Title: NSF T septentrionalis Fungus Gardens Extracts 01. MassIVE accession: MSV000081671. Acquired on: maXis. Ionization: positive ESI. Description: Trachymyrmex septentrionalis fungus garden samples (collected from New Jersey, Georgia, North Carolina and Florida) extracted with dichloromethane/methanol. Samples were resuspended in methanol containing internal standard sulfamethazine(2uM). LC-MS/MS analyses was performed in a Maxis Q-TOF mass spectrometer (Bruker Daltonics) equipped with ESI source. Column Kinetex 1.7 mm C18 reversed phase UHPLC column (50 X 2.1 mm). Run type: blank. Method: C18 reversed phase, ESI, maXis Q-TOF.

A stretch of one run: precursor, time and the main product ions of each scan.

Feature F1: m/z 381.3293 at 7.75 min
381.3307: 100
379.3763: 1
379.2198: 1
371.0408: 1
369.2432: 2
368.2879: 1
366.2985: 2
365.2952: 7
364.3251: 6
364.2891: 1
363.3190: 14
363.2839: 1
349.2984: 1
347.2813: 2
346.2654: 1
345.2621: 1
343.2293: 2
341.2384: 1
338.2114: 1
328.2233: 1
321.1279: 1
305.2857: 1
287.0967: 2
277.2095: 1
261.1838: 1
260.9587: 1
257.1032: 1
247.1159: 1
224.1276: 1
215.1475: 1
209.0512: 1
203.1799: 1
191.1067: 1
189.0416: 1
175.1097: 1
171.0137: 1

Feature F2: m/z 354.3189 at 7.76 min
352.3101: 37
334.3026: 34
313.2912: 54
313.1490: 15
310.3474: 69
295.1385: 44
293.2578: 43
286.2614: 57
282.2752: 100
279.2148: 44
277.1493: 27
273.2240: 34
267.2612: 60
267.0045: 36
266.2369: 31
261.2918: 16
261.1142: 54
257.2236: 21
253.2520: 49
239.1424: 38
233.1904: 30
226.2067: 21
222.1024: 17
221.1836: 54
217.2023: 50
210.1960: 48
205.1906: 51
197.1726: 53
193.1577: 36
191.1845: 38
169.1245: 22

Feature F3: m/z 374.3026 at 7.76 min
374.3043: 100
372.3634: 15
372.3210: 3
372.2375: 5
372.2028: 5
357.3048: 7
346.2828: 8
344.2050: 6
341.1923: 5
328.3280: 6
254.1891: 7
252.0549: 6

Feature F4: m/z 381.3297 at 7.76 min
381.3312: 100
369.7841: 2
366.2975: 1
365.3151: 4
364.3231: 9
363.3504: 2
363.3179: 10
363.2584: 2
361.2980: 2
350.1978: 1
347.2853: 10
329.1740: 2
319.1252: 2
309.1406: 1
308.9624: 1
305.2437: 1
303.1844: 1
298.1204: 1
295.1563: 1
291.2188: 1
285.1072: 2
259.1884: 2
256.2717: 1
255.0879: 1
251.0490: 1
250.0363: 2
237.7850: 1
209.0428: 1
195.0960: 2
191.1623: 1
191.1033: 2
181.1617: 2
179.0859: 2

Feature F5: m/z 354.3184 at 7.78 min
352.2334: 45
338.2848: 47
338.2102: 62
336.2356: 55
324.3356: 35
317.2863: 31
313.2845: 43
311.1917: 31
310.3387: 37
309.3181: 40
307.2994: 100
307.1787: 37
303.1888: 52
293.1703: 37
283.2469: 47
271.2361: 37
268.1213: 45
245.2240: 24
245.1216: 46
241.1085: 37
238.1886: 48
235.1865: 48
235.1693: 53
225.2632: 33
225.1873: 71
224.2010: 61
223.1156: 52
217.1988: 44
212.2010: 61
211.0642: 52
182.1634: 50
177.1649: 65

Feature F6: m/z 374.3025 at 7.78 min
374.3017: 100
372.1525: 10
354.3278: 10
337.2131: 9
307.1227: 7
305.2125: 11
301.0562: 9
292.1387: 8
291.0931: 8
286.2625: 11
271.1696: 7
233.1856: 12
227.9745: 11

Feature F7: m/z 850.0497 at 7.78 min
836.7610: 5
835.7727: 11
809.9845: 4
809.0081: 23
807.9981: 100
627.4453: 3
421.2834: 4
359.7831: 3
350.7706: 4
350.3852: 3
300.2526: 3
205.1359: 3

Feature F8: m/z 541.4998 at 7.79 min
541.5003: 100
539.3330: 6
525.4648: 1
524.4877: 2
523.5043: 3
523.4208: 2
451.2982: 2
427.2765: 1
425.2007: 1
376.3498: 2
362.3311: 2
359.1753: 2
349.3197: 2
332.3037: 2
331.3079: 3
314.3087: 2
313.2962: 4
311.2688: 1
301.1473: 2
295.2731: 2
291.2261: 3
290.2234: 3
289.2208: 10
289.0042: 1
285.1700: 1
279.2303: 1
275.2375: 1
272.2122: 1
271.2040: 2
270.9935: 2
247.2062: 1
239.0084: 2
211.2018: 2
209.0323: 2
198.9970: 1
198.0960: 1

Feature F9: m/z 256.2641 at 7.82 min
256.2613: 100
251.1110: 13
239.1812: 14
229.1908: 11
227.0806: 17
223.0099: 21
214.2146: 14
212.1533: 11
201.1701: 14
172.1764: 12

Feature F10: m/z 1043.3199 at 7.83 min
1043.3127: 32
1041.5955: 11
1023.6633: 9
977.9636: 12
965.9913: 8
940.3514: 10
923.0247: 9
921.9952: 17
808.4172: 14
758.6748: 9
741.3810: 8
715.8782: 10
715.5185: 10
696.7670: 11
687.0936: 19
643.0645: 8
604.5443: 9
594.4843: 8
586.3631: 11
564.5042: 12
556.0816: 14
555.0062: 34
554.0129: 100
534.2985: 14
522.2762: 10
483.2510: 10
465.3636: 11
461.2193: 13
420.1050: 8
412.2108: 11
387.2544: 17
365.1669: 11
242.9427: 10
234.1190: 12
229.1352: 9
211.2037: 10

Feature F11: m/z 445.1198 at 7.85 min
443.4098: 22
443.3330: 100
442.4034: 29
433.0325: 13
424.2609: 12
402.3424: 10
399.2462: 19
399.0693: 13
383.2141: 11
360.0364: 18
359.0280: 46
348.2736: 13
344.9756: 17
343.0114: 25
342.0173: 16
341.0214: 50
330.2846: 14
329.2785: 13
329.0797: 9
325.9834: 23
324.9859: 19
307.1881: 10
300.8132: 10
300.0593: 19
294.9461: 11
281.0471: 31
241.1628: 21
240.1081: 9
239.0922: 13
227.0477: 11
226.0418: 21
225.0421: 74
223.0564: 17
207.0302: 12
190.1275: 11
189.0539: 20

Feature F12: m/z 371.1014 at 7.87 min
369.4476: 17
369.3329: 13
369.3004: 15
352.3654: 14
350.2826: 15
345.1544: 11
341.2475: 30
331.1332: 17
326.3392: 12
314.8982: 18
303.1172: 15
303.0207: 41
302.0631: 15
301.0892: 16
299.1644: 18
299.0587: 47
297.3214: 11
286.0081: 33
285.0048: 100
283.0247: 11
281.0879: 12
270.9783: 18
268.9747: 17
267.9950: 26
266.9965: 13
261.0531: 11
257.2316: 14
251.1537: 14
236.9331: 7
233.0812: 16
198.1317: 16
185.1261: 24

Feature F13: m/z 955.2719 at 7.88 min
955.2700: 5
953.5114: 3
939.8726: 5
938.8741: 11
937.8534: 6
918.5102: 3
642.0678: 4
556.0040: 6
555.0122: 18
554.0074: 100
485.1160: 7
476.3055: 5
449.2951: 4
424.2271: 4
365.0668: 3
312.1912: 5
230.0054: 5
228.9969: 7

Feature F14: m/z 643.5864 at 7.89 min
643.5803: 13
408.2974: 11
407.2970: 14
393.2992: 8
392.3087: 39
391.3058: 100
389.2832: 5

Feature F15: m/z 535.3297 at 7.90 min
533.2958: 3
497.2838: 4
420.2362: 3
419.2346: 4
382.1851: 4
381.1819: 3
364.1756: 27
363.1722: 100
307.1100: 60
251.0448: 26

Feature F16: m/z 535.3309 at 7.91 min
497.2750: 5
420.2402: 4
419.2331: 11
364.1762: 22
363.1715: 100
308.1098: 5
307.1075: 50
252.0525: 3
251.0449: 19

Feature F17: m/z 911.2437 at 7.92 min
911.2484: 4
557.0106: 4
556.0053: 10
555.0057: 21
554.0081: 100
520.2596: 4
497.2772: 5
217.0854: 3

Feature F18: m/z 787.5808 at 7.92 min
787.5858: 37
785.4595: 10
785.1132: 13
784.1194: 13
770.5671: 23
769.5731: 44
750.4217: 9
749.0849: 11
733.5268: 10
732.5226: 42
731.5140: 100
714.5104: 16
713.5139: 48
677.4445: 12
676.4623: 31
675.4543: 68
657.4427: 41
569.2345: 9
533.2860: 16
499.2871: 16
498.2896: 14
497.2796: 16
475.1194: 9
436.2513: 9
419.2430: 10
401.2325: 10
377.2703: 9
363.1713: 29
341.2592: 9
313.2758: 21
313.1363: 10
311.2999: 20
311.2485: 11
309.0010: 9
267.1955: 9
254.0467: 11

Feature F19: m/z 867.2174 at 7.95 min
711.7639: 4
556.0136: 4
555.0076: 19
554.0073: 100
306.1406: 3
184.0804: 4

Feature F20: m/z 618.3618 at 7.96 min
615.2938: 25
603.3964: 16
572.1204: 16
570.4052: 18
561.3762: 22
557.1634: 17
539.9987: 32
521.3712: 19
480.9419: 16
468.7131: 15
455.9843: 15
455.3334: 16
391.3089: 20
367.2639: 22
365.1037: 15
363.2802: 56
363.2383: 22
361.2216: 19
349.2704: 40
345.2644: 15
336.2856: 15
334.2742: 15
323.1640: 16
321.2681: 21
319.2592: 16
317.2378: 17
278.1544: 20
277.2012: 17
277.1427: 100
267.0041: 20
263.1635: 21
243.0195: 16
220.1380: 17
219.1356: 34
207.1023: 28
191.1048: 68

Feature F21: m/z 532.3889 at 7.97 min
530.3867: 6
529.3558: 6
504.2596: 3
499.1997: 3
475.2928: 5
451.2843: 4
419.2390: 15
407.0216: 5
385.2591: 3
367.2491: 3
365.1487: 3
364.1862: 10
363.1699: 100
353.2473: 3
348.2471: 5
341.2755: 6
331.2671: 3
318.1002: 4
309.2316: 3
308.1114: 8
307.1101: 22
301.2638: 3
291.2298: 3
287.1979: 4
287.1469: 3
279.1845: 4
277.2148: 12
276.1943: 3
254.2450: 3
251.0465: 7
245.9446: 3
243.0590: 7
239.1121: 7
233.1823: 3

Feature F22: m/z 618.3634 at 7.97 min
616.3448: 36
615.4761: 36
615.4476: 42
540.0291: 24
534.9747: 27
418.0697: 25
407.2747: 33
397.2178: 39
376.3130: 30
368.2890: 38
365.3010: 62
363.2914: 36
363.2693: 34
362.2705: 36
331.2575: 25
321.2768: 42
321.2319: 25
305.2387: 27
300.2693: 26
293.2380: 24
290.2209: 67
285.2170: 27
282.1068: 28
278.1421: 29
277.2082: 30
277.1366: 100
225.1375: 27
221.1564: 35
218.1236: 40
207.1066: 96
201.0163: 29
198.1893: 40
196.0565: 30
192.1122: 43
191.1029: 63
187.1440: 41

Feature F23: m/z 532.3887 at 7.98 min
529.7695: 6
529.3738: 11
529.3300: 4
514.4897: 4
487.4521: 4
475.3054: 8
469.3832: 4
463.7563: 4
440.2987: 5
438.3228: 4
428.9645: 4
426.2592: 5
420.2365: 11
419.2341: 28
405.3426: 4
381.1843: 8
371.2466: 4
368.0979: 5
364.1658: 5
363.2397: 4
363.1734: 100
359.7782: 6
345.2432: 4
340.2048: 7
315.2907: 4
311.1952: 4
307.1072: 17
304.2499: 6
278.2162: 7
277.2040: 5
273.1394: 4
251.0429: 5
243.1326: 4
235.2009: 7
223.0965: 4
182.9564: 4

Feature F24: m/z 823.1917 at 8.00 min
823.2028: 4
805.0142: 3
785.4172: 4
749.0233: 3
660.9410: 4
648.0844: 4
629.2598: 5
575.4995: 3
562.3586: 4
556.0106: 6
555.0192: 10
554.0091: 100
546.7574: 5
539.4421: 4
523.4879: 3
515.3044: 4
511.2804: 3
511.1183: 3
497.3834: 6
497.2772: 15
493.3339: 3
479.3409: 3
478.1389: 3
475.3168: 4
467.3213: 4
462.0131: 5
455.2213: 4
405.2259: 3
371.2229: 4
369.7921: 4
364.1739: 3
352.2491: 3
351.2408: 3
330.1881: 4
221.1392: 4

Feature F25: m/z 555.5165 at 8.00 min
555.5169: 100
553.4822: 8
553.4048: 10
553.3426: 7
551.3820: 8
528.3398: 7
500.4518: 7
467.2776: 9
386.1014: 12
366.3446: 10
358.3424: 12
355.0779: 9
353.2613: 10
338.3271: 12
331.3037: 6
330.2029: 10
313.2869: 17
307.0528: 10
303.2381: 29
301.2125: 7
285.2174: 10
285.0044: 12
278.2238: 7
272.2708: 8
271.2465: 7
271.1683: 7
267.1635: 7
267.0325: 9
259.2365: 7
251.0864: 9
251.0204: 12
247.1687: 9
225.0414: 7
223.0524: 8
221.1166: 11
215.1289: 9

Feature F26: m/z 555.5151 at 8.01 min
555.5159: 100
553.7537: 5
553.3505: 5
553.2707: 3
552.4055: 3
540.5137: 7
539.3347: 4
538.5079: 3
538.3900: 3
475.3411: 4
448.1632: 5
443.2801: 6
438.7804: 3
397.3144: 4
359.0184: 4
355.0776: 4
340.3148: 4
332.1399: 4
313.2918: 9
311.2928: 3
305.2402: 4
303.2425: 9
299.2639: 3
295.2848: 8
293.2019: 4
285.2225: 4
281.0472: 3
277.2155: 4
272.1378: 6
271.2469: 4
227.0200: 4
225.0481: 5
223.0667: 5
217.0346: 5
208.0256: 4
177.1088: 5

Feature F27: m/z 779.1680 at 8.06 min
777.6014: 10
740.4314: 9
723.4626: 9
693.9879: 23
590.4747: 10
587.9913: 9
576.5062: 8
558.4701: 11
556.0035: 13
555.0048: 16
554.0024: 100
546.6151: 13
535.3696: 9
521.4536: 8
497.2756: 9
493.2724: 12
453.3237: 10
451.2893: 10
449.2916: 8
439.2994: 9
435.3449: 7
424.3155: 9
419.2710: 10
407.3107: 7
392.0668: 13
353.2658: 13
351.2546: 9
349.2696: 10
324.1133: 9
305.2545: 13
265.2527: 8
261.2048: 12
254.9577: 8
230.0967: 10
221.9703: 8
179.1443: 9

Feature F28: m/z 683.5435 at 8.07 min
622.5091: 7
513.8975: 5
495.4282: 5
495.3194: 6
476.3748: 5
471.1755: 5
443.2846: 6
438.8417: 6
391.3139: 11
391.2777: 6
379.2924: 5
376.3197: 6
369.2805: 5
368.7884: 14
368.4260: 5
368.2821: 18
362.6639: 8
360.2717: 6
359.7874: 10
359.4146: 6
359.2753: 22
354.2669: 12
353.2638: 100
352.2738: 6
351.2867: 7
351.1530: 5
350.7772: 8
350.2785: 5
333.2885: 6
331.2963: 7
324.2419: 7
306.2419: 6
299.2473: 5
271.2261: 5
243.1515: 6
185.1550: 6

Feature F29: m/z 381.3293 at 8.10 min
381.3299: 100
379.3917: 1
366.2955: 5
365.2979: 8
364.3200: 6
363.3176: 20
361.2980: 1
349.2897: 1
348.2851: 2
347.2881: 7
345.2793: 2
343.2205: 1
342.2648: 1
339.2137: 1
337.2621: 1
335.1412: 1
333.2308: 1
333.1754: 1
313.1376: 1
309.0250: 1
307.2365: 1
294.1424: 1
278.2359: 1
259.1099: 1
252.0603: 1
241.1156: 1
233.1563: 1
201.1274: 1
198.0914: 1
193.0560: 1
165.0858: 1
164.0786: 1

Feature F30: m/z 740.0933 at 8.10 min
740.0919: 100
737.7613: 4
737.4464: 4
723.3760: 4
721.5455: 4
624.1707: 5
602.4464: 4
599.5033: 5
556.0138: 6
496.1882: 5
492.1964: 4
473.2889: 7
468.2700: 4
439.1566: 3
430.2485: 6
418.3332: 4
410.3156: 4
409.3165: 6
406.2759: 5
406.2287: 5
401.2629: 4
393.2130: 4
383.3273: 8
381.2589: 5
370.2492: 6
369.2574: 6
363.2424: 4
359.2290: 3
335.1891: 3
319.2238: 4
304.6753: 4
278.1554: 4
250.1757: 4
242.1345: 14
185.0776: 7
183.0601: 6
